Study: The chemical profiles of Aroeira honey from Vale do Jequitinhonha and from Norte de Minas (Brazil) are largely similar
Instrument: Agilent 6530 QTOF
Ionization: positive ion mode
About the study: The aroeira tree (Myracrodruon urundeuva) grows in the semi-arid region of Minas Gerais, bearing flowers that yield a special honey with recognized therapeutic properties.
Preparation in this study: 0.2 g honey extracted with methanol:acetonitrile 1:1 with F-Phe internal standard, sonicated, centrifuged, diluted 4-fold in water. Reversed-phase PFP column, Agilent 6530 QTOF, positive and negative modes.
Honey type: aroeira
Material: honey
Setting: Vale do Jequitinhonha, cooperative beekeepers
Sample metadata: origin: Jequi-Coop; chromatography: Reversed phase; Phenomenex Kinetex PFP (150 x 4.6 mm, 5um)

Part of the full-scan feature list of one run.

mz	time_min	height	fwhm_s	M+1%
150.112	1.62	1.1e3	45	-
109.943	1.63	2.6e3	4	-
271.263	1.63	1.1e3	5	-
181.987	1.63	9.8e2	4	-
329.170	1.64	1.4e3	3	-
135.081	1.65	1.5e3	5	-
329.174	1.66	1.3e3	3	-
198.929	1.66	1.2e3	4	-
134.893	1.68	1.9e3	25	-
154.975	1.68	1.3e3	22	-
371.316	1.69	1.6e3	34	-
295.265	1.69	9.8e2	3	-
331.319	1.70	1.1e3	9	-
106.972	1.72	1.3e3	31	-
116.932	1.72	1.1e3	11	-
394.305	1.72	9.9e2	5	-
120.907	1.73	1.0e3	27	-
126.967	1.74	1.2e3	7	-
138.964	1.75	3.7e3	47	-
122.097	1.75	2.8e3	4	-
109.944	1.75	2.0e3	3	-
441.297	1.76	9.7e2	15	-
414.273	1.77	1.8e3	8	-
175.919	1.77	1.4e3	21	-
244.942	1.77	1.9e3	36	-
137.964	1.77	1.2e3	12	-
329.174	1.78	1.2e3	3	-
157.008	1.79	9.8e2	9	-
104.958	1.79	9.6e2	23	-
943.995	1.80	1.5e3	4	-
141.002	1.81	1.6e3	29	-
240.943	1.82	2.5e3	47	-
122.054	1.82	1.7e3	18	-
141.960	1.82	9.6e2	5	-
116.930	1.83	1.1e3	4	-
132.004	1.84	1.2e3	4	-
124.935	1.84	1.0e3	4	-
241.944	1.85	2.2e3	63	-
382.149	1.85	1.7e3	15	-
141.957	1.85	1.1e3	11	-
